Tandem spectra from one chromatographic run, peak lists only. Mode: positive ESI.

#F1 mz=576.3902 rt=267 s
strong (>30%): 211.1190 251.1117 326.1813 461.2442
medium (5-30%): 183.1212 212.1070 223.0937 252.1540 327.1710 392.1844 433.2380 439.1966 462.3118 558.2845
weak (<5%): 184.0071 234.0811 324.2645 440.2592 443.3813 463.2101 465.4931 489.1039 492.0219 501.2523 525.2430 529.8477 540.0388 558.9762

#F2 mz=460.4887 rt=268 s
strong (>30%): 415.2064 443.1873
medium (5-30%): 177.0766 205.0944 223.1996 249.0093 251.1137 319.1366 337.0779 347.1050 392.1763 416.2587 424.9861 425.2217 444.2265
weak (<5%): 133.1522 252.1395 309.0833 327.1398 336.6611 348.1408 372.1319 414.6977 417.2260 426.1349 433.1835 442.4040

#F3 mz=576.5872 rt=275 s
strong (>30%): 211.1058 251.1304 326.1778 461.2766
medium (5-30%): 183.1029 212.1919 223.1463 252.1612 327.1783 433.2182 439.2086 462.2585 490.2456 491.1738 512.1765 513.2302 515.2747 530.8596 547.4655 556.2470 557.1099 559.2618
weak (<5%): 184.1448 324.1546 392.0967 514.0459 539.1611 548.5866

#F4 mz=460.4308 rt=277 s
strong (>30%): 415.2148 443.1876 444.2279
medium (5-30%): 177.1012 205.0884 223.1531 249.1012 251.1359 319.2914 347.1012 348.2135 361.1501 371.2676 376.6777 392.1578 416.1715 425.0791 433.1985 441.0266 441.2595 442.0442 442.2804 442.6611 443.7286 444.8182
weak (<5%): 397.0874 404.7095 416.9687

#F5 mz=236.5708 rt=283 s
strong (>30%): 118.0398 191.0528
medium (5-30%): 101.1105 107.1381 149.8731 159.0852 161.1023 175.1394 177.1346 189.1335 192.0177 192.9993 195.0318 199.0680 203.1072 217.1296 218.0089 219.1353
weak (<5%): 111.0647 123.1160 136.0531 143.0471 147.0602 175.9052 187.1720 193.9607 200.0222 204.0464

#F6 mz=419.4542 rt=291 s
strong (>30%): 365.2229 371.2095 383.2183 389.2458 401.2258
medium (5-30%): 175.1131 203.0324 241.1248 271.0883 273.1505 285.1595 291.2076 347.2219 348.2167 353.2462 366.2263 372.1589 384.2097 390.2274 402.1358
weak (<5%): 212.9811 253.0206 269.1474 293.1685 335.1461 337.1485 354.2211 355.1407

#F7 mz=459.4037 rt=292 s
strong (>30%): 274.0843 345.0497 356.0531 370.1497 391.2407 399.7721 411.1811 412.2335 413.0842 415.1125 416.0843 429.2087 431.1667 433.1781 441.2445 442.1241 443.1555
medium (5-30%): 277.1162 376.1469 382.9593 388.0844 397.0843 422.9594 424.1232 425.1998 430.4193 436.7095 440.0359

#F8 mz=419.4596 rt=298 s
strong (>30%): 365.2481 371.2592 383.2340 389.2250 401.2135
medium (5-30%): 175.1213 203.1010 213.0772 225.1545 241.1859 243.1294 251.1525 267.1757 273.1502 289.2060 309.1888 311.1818 323.2103 347.1445 353.1891 366.2682 372.2808 382.2257 384.2393 390.2339 399.2431 400.2508 402.2703

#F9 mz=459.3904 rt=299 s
strong (>30%): 411.1952 415.1788 430.2040 440.1141 441.2160 442.2760 443.2104
medium (5-30%): 179.0216 203.0951 220.2801 229.1100 247.0772 276.0920 279.1221 315.1593 327.1247 344.9841 345.1887 380.2549 400.9765 403.9238 412.1748 413.1158 422.0687 423.0044 426.0722 429.2304 442.8947

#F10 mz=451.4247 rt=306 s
strong (>30%): 415.1912 433.2256
medium (5-30%): 361.1052 363.1751 397.2601 414.0699 416.2264 432.1787 434.2228
weak (<5%): 157.0475 273.1105 291.0511 294.0738 295.1371 305.1967 319.2010 321.0783 325.3232 331.0869 343.1917 345.1279 379.3088 398.2187 403.2220 417.1107 435.2714

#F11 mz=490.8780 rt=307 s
strong (>30%): 447.2018
medium (5-30%): 375.1149 445.2260 448.1829 454.0256 471.1406 472.1093 473.1778 474.1496
weak (<5%): 258.9771 311.0475 320.1160 347.1561 376.0788 401.1647 402.1953 420.0248 421.1695 421.8359 427.1637 429.1999 430.1325 431.0511 441.2246 442.0865 444.1555 446.0598 455.1811

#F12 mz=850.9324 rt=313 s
strong (>30%): 704.4330 705.3810
medium (5-30%): 396.3231 397.3218 558.3723 706.3592
weak (<5%): 378.2549 559.3688

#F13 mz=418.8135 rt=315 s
strong (>30%): 329.1914 347.2154 381.2104 383.2131 399.1872 401.2118
medium (5-30%): 157.1567 175.0637 203.0938 225.1077 241.1507 253.0856 257.1285 263.1868 267.0848 269.1477 271.1060 293.1409 311.1909 325.2629 335.2755 353.2339 365.2224 369.2222 371.2418 387.1760 389.2681 400.2254

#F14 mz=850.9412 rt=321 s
strong (>30%): 704.3844 705.3564
medium (5-30%): 396.2998 459.2781 705.5392 706.3587 803.1091 804.3200 813.2274 831.0668
weak (<5%): 378.3780 397.3158 401.1662 457.2194 473.2340 689.0632 719.0568 736.0139 766.1258 783.1010 801.1095 814.0457 817.2245 822.4708 830.1416 831.4847 833.0884 834.3331

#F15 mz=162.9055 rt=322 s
strong (>30%): 119.1030
medium (5-30%): 104.9291
weak (<5%): 133.1127 142.9890

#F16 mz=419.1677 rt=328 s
strong (>30%): 347.2221 383.1968 389.2275 399.1772 401.2404
medium (5-30%): 157.0928 175.0873 203.1244 211.1188 257.2034 265.1350 267.0577 273.1432 277.1364 293.1349 305.1463 311.1856 329.2228 348.2126 353.2350 355.2479 365.2159 371.2279 381.2180 384.2958 390.2619 400.2250 402.2327

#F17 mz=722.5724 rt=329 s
strong (>30%): 414.3291 576.3085
medium (5-30%): 415.2583 577.3190 578.3409 720.4368
weak (<5%): 396.2615 398.2810 574.4698 658.0403 674.9548 684.8870 703.9784 704.3925

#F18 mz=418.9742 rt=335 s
strong (>30%): 381.2115 399.1959 401.2007
medium (5-30%): 227.0819 239.1127 257.1226 265.1292 267.1174 269.1315 285.1877 293.1439 295.2015 305.1826 311.1465 329.2021 335.2055 347.2271 353.1769 363.1941 364.2358 365.2436 371.2031 382.2277 383.2324 387.2335 389.1988 400.2235 402.2589

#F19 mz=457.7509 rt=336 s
strong (>30%): 409.1691 439.1826 441.2472
medium (5-30%): 153.1468 181.0844 217.1469 273.0591 287.1159 359.2180 377.0844 380.9350 383.1443 387.2098 389.2404 392.1168 397.1475 398.0641 410.0500 410.2920 411.2466 413.1931 420.1881 421.1106 422.1364 426.1158 431.0232 435.3655 440.1314

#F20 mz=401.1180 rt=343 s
strong (>30%): 365.1991 383.1938
medium (5-30%): 241.1644 257.2050 259.1540 285.1436 291.1101 303.1906 335.2300 337.2170 347.2134 366.2306 371.2493 381.2029 384.2529
weak (<5%): 201.1386 219.0796 239.1390 251.0993 267.1052 271.1233 307.1341 311.0806 319.1774 325.2932 329.1678 353.2190 382.2847

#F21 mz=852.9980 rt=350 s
strong (>30%): 706.3990 707.4091
medium (5-30%): 398.3322 708.4473
weak (<5%): 399.2609 560.4277

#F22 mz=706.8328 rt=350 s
strong (>30%): 398.3197 560.3243 561.3103
medium (5-30%): 380.3114 399.3699 560.6481 562.3260
weak (<5%): 561.4410

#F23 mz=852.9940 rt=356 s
strong (>30%): 706.4165 707.3751
medium (5-30%): 398.3659 399.3369 708.4330
weak (<5%): 560.3822 561.2622

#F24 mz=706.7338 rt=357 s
strong (>30%): 398.3534 560.3740 561.3455 704.4448
medium (5-30%): 380.3889 399.3815 558.3730 559.3471 562.3672
weak (<5%): 366.3289 396.2811 397.3053

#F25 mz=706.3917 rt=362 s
strong (>30%): 398.3209 560.3416 561.3594
medium (5-30%): 380.3110 399.3191 704.4024
weak (<5%): 558.3784 559.3228 562.4449

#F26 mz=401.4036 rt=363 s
strong (>30%): 365.2184 371.1961 383.1900 384.2659
medium (5-30%): 225.1465 237.2129 241.1844 243.1281 249.1471 255.1291 259.1079 267.1821 289.1688 291.1557 307.2395 313.1021 347.2091 353.1974 366.3237 372.1888
weak (<5%): 227.0684 257.1467 273.1351 287.1279 295.1655 323.2831 355.3184 382.2071

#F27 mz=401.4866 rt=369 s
strong (>30%): 365.2368 366.2874 383.2222 384.2397
medium (5-30%): 243.2042 257.1736 267.1778 271.2147 307.2035 347.2067 348.2960 353.2068 371.2572 372.2526
weak (<5%): 223.1624 225.1835 237.2163 239.1372 241.1288 253.2363 259.2267 269.1498 285.1984 313.1854 335.1993 354.2079 355.2245 382.3168

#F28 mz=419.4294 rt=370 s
strong (>30%): 383.2195 401.2203
medium (5-30%): 239.1706 241.1470 255.1552 259.1691 261.2199 267.1639 295.1837 305.1919 313.2100 331.2378 347.1840 353.3015 365.2374 366.2328 371.2882 384.2176 389.2574 402.2449
weak (<5%): 223.1545 225.2537 243.2227 269.1523 285.1723 287.1692 335.2436 390.1983

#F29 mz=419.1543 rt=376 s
strong (>30%): 383.2222 401.2381
medium (5-30%): 225.1609 241.1384 243.1773 259.1949 267.1475 313.2331 347.2321 353.1855 355.2889 365.2222 366.2337 371.2515 381.2612 384.2254 389.2000 399.2530 400.2612 402.2048
weak (<5%): 141.1224 223.1667 249.1839 255.1921 257.1791 265.1405 275.1838 277.2054

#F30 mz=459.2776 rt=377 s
strong (>30%): 441.2055
medium (5-30%): 371.2157 389.1582 429.2895 439.2850 442.2309
weak (<5%): 195.0731 277.1498 353.1476 355.1340 369.1724 372.1491 387.1683 395.1692 399.1706 400.1331 412.1645 413.0949 423.3216 427.2422 434.1835 440.2563 443.2742

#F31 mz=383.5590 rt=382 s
strong (>30%): 365.2124 366.2583
medium (5-30%): 211.1535 221.0529 223.1094 241.0903 243.1883 249.1881 253.1641 255.0972 257.1401 259.1724 265.1512 267.1670 269.1725 271.2064 277.1550 285.1386 291.1452 305.2618 307.2108 323.1793 325.2333 337.2066 347.1898 348.2233 353.2558 364.2718

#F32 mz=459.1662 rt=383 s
strong (>30%): 277.1714
medium (5-30%): 248.2037 278.1901 334.1822 360.2324 427.2614 439.2488 441.2837 442.2473
weak (<5%): 217.1140 231.1163 233.1173 234.1331 249.1772 283.2432 316.1393 335.1215 361.2105 396.3654 399.1465 411.2142 422.1679 423.2184 424.1826 428.2466 431.4378 440.1718 443.3081

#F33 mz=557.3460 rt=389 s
strong (>30%): 524.9884 525.9805 539.0024 541.9718 542.9818
medium (5-30%): 497.0143 526.9708 528.9817 530.0557 540.0334 544.0373
weak (<5%): 497.9546 514.0497 524.0772 527.9810 541.0248

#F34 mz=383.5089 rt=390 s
strong (>30%): 364.2621 365.2292 366.2402
medium (5-30%): 223.0897 225.1091 235.1653 239.1489 241.0798 257.1515 269.1399 271.1569 275.1859 292.1440 305.1448 307.1854 309.1082 310.2029 322.1797 323.1866 325.1081 335.2508 336.2318 337.1628 340.2491 346.2532 347.2080 348.2205 353.2344

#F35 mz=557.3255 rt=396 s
strong (>30%): 525.0223 525.9852 538.9954 541.9625 542.9817
medium (5-30%): 497.0595 498.0916 526.9845 528.0548 528.9945 539.9950 543.9486
weak (<5%): 296.1475 388.2063 485.1100 513.0438 524.0459 530.0198 541.0787

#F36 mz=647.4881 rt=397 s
strong (>30%): 603.2881 604.2783 629.2825
medium (5-30%): 500.3096 506.2910 557.3133 558.2843 575.3708 583.3262 585.2481 601.3223 602.3039 605.2880 611.3019 612.3151 619.3710 630.2917
weak (<5%): 472.2413 484.2286 501.2948 516.3196 534.2693 576.2238 576.4227 585.4242 586.2097 620.2495 631.2983

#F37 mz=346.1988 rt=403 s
strong (>30%): 310.2954 328.2882
medium (5-30%): 254.2236 272.2335 273.2574 284.2764 292.2830 293.3161 308.3051 311.2957 326.3000 327.2807 329.3166
weak (<5%): 275.2214

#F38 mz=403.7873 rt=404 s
strong (>30%): 298.2628 300.2289 350.2814 366.2660 367.2573 368.2645 385.2523 386.2935
medium (5-30%): 241.1308 253.1481 272.2112 282.2208 299.2228 327.2022 331.1574 338.2989 339.2578 349.2096 351.2750 355.2663 356.3513 366.9464 369.3276 372.2498 373.2847 374.2816 384.3028 387.3123

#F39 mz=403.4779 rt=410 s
strong (>30%): 367.2537 368.2924 385.2122 386.2666
medium (5-30%): 223.1947 239.1108 241.1564 253.1915 257.1519 259.1427 271.1667 289.1771 291.2393 309.2473 327.1909 337.2512 338.3050 339.2908 345.2129 349.2505 350.2856 355.2584 366.2870 373.3004 374.2453 384.2383
weak (<5%): 243.1492 293.3109

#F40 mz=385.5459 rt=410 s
strong (>30%): 349.2464 366.2755 367.2381
medium (5-30%): 223.1499 241.1275 253.1369 257.1615 259.1652 271.2098 298.3112 331.2269 348.2989 350.2732 355.2589 368.2454
weak (<5%): 235.1042 237.1064 239.1025 242.1371 261.1899 275.1497 277.2003 299.2807 307.2173 309.2424 325.1198 337.2025 339.2912

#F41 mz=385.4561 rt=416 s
strong (>30%): 241.1466 349.2209 367.2619
medium (5-30%): 125.1370 209.0720 221.1279 223.1585 224.1639 225.2172 235.1368 239.0962 243.1255 251.2453 253.1041 255.1460 259.1264 261.1923 271.1440 275.1634 277.2181 281.2319 291.2744 327.2311 331.2712 337.2228 350.1751 355.2174 368.2539

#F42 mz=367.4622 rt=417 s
strong (>30%): 349.2413 350.2616
medium (5-30%): 187.1859 201.1300 211.1482 213.1469 217.1335 223.1411 225.1534 235.1397 236.0150 239.2022 241.1428 251.0932 253.1327 254.1238 255.1631 257.0965 259.1628 271.2018 279.2031 291.1746 292.1714 321.1096 325.2379 331.2556 332.2037 348.3813

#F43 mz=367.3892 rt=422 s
strong (>30%): 347.2648 348.2892 349.2320
medium (5-30%): 171.1402 211.1387 223.1366 235.1501 237.2472 239.1576 241.1506 249.1617 251.1584 253.1617 257.1136 259.1984 277.2072 289.2338 291.1633 293.1808 305.2446 306.2635 307.2395 308.2198 309.2357 321.2344 325.2994 331.2253 350.2952

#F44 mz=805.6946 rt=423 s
strong (>30%): 367.2253 385.2332 403.3013 787.4357
medium (5-30%): 225.2141 241.1539 253.1082 331.3295 349.2424 351.3280 353.2644 365.1690 368.2299 383.2432 386.3123 387.3367 401.2345 404.2789 443.2871 751.4510 767.4849 768.3841 769.4810 770.4551 775.1847 785.4241 788.2795 788.5774

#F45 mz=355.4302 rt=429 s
strong (>30%): 337.2278
medium (5-30%): 121.1333 147.1441 199.1231 209.1425 213.1173 217.1423 225.0449 227.0875 233.1616 239.1881 241.1743 243.1469 253.0857 257.0906 259.2152 267.0942 271.1560 279.1816 283.1941 295.2675 309.1482 311.2510 313.2383 319.2643 327.2526 336.3277 338.1843

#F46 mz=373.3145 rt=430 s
strong (>30%): 337.2304 353.2645 355.2228
medium (5-30%): 187.1936 241.1334 243.1736 253.0660 257.1839 259.1343 271.1899 283.2608 295.2287 311.2515 313.2025 319.1870 336.2761 354.2159 356.2599
weak (<5%): 201.0686 217.1224 227.0810 235.2019 239.2023 245.1359 281.1381 312.3016 338.2976 354.7549

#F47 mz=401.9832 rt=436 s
strong (>30%): 383.2266 384.2428
medium (5-30%): 141.1370 241.1583 243.1759 353.2198 355.2615 365.2419 366.2787 367.2327 371.2580 385.2391
weak (<5%): 123.1632 225.2179 259.1453 261.2530 267.1872 271.1696 285.2591 289.1719 295.2447 297.0928 309.2537 315.2584 335.1863 347.1976 372.2518 382.3502

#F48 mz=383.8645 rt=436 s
strong (>30%): 365.2346 366.2516
medium (5-30%): 221.1548 223.1389 224.0765 225.1441 239.1210 241.1507 257.1898 259.1559 267.1539 271.1950 279.1325 291.1783 297.2488 307.1858 309.1744 323.2046 325.2366 335.2369 337.2473 346.2492 347.2975 348.2680 349.2559 353.2212 364.2963 367.2210

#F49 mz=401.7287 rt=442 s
strong (>30%): 366.2773 382.3056 383.2343 384.2638
medium (5-30%): 141.1609 201.1768 209.0872 219.1619 223.1319 237.2009 239.1438 241.1538 243.0870 251.1883 272.2035 281.1831 305.1746 347.2711 348.2401 353.2076 354.2694 355.2588 364.3307 365.2124 367.2840 371.2386 372.2504 385.1494

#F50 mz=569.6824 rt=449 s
strong (>30%): 509.2793 510.2612
medium (5-30%): 353.1423 511.2561
weak (<5%): 354.2109 390.2889 439.2075

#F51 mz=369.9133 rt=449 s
strong (>30%): 350.2942 352.3015
medium (5-30%): 310.2684 351.3119 353.2991
weak (<5%): 273.3134 308.2489 334.3174

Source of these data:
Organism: Fungi
MS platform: amaZon X
Preparation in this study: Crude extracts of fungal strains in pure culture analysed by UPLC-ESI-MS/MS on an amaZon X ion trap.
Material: crude extract of pure fungal culture
Setting: root endosphere isolate
Method: UPLC-ESI-MS/MS, amaZon X
Project: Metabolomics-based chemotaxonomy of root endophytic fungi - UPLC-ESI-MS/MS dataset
